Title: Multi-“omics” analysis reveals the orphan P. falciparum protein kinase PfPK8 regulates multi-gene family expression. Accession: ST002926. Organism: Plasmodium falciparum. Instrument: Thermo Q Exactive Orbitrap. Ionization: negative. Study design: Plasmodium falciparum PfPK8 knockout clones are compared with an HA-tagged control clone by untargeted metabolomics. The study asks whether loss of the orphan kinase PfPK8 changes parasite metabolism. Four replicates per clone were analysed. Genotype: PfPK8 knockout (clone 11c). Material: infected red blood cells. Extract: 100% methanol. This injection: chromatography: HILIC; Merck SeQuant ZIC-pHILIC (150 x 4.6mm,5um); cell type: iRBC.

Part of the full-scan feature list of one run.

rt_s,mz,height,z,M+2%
14,109.004,1.2e6,-,-
89,109.004,1.3e6,-,-
118,109.004,1.2e6,-,-
143,109.004,1.4e6,-,-
174,109.004,1.4e6,-,-
208,109.004,1.3e6,-,-
217,795.518,4.4e6,1,-
217,767.487,2.7e6,1,-
217,797.532,2.5e6,1,27
217,793.503,1.3e6,1,-
217,821.533,1.3e6,1,-
217,823.548,1.1e6,1,-
218,747.518,2.1e7,1,12
218,773.533,1.7e7,1,-
218,771.518,1.2e7,1,-
218,745.503,1.0e7,1,-
218,769.503,8.0e6,1,-
218,743.487,4.4e6,1,-
218,733.503,8.8e5,-,-
218,85.950,7.9e5,-,-
218,85.727,5.6e5,-,-
218,720.490,5.2e5,-,-
219,759.516,1.3e6,-,-
219,757.501,5.4e5,-,-
221,734.507,4.6e5,-,-
222,719.487,1.2e6,-,-
222,762.531,7.5e5,-,-
223,775.547,6.2e6,1,10
223,416.761,7.1e5,2,-
223,806.498,6.5e5,-,-
223,465.305,4.7e5,-,-
224,321.210,1.7e6,1,-
224,985.747,6.6e5,-,-
224,1011.763,6.1e5,1,-
224,405.766,5.0e5,2,-
225,810.529,8.0e6,1,24
225,339.200,3.6e6,1,5
225,834.528,3.1e6,-,-
225,782.498,1.5e6,1,-
225,833.518,1.1e6,-,-
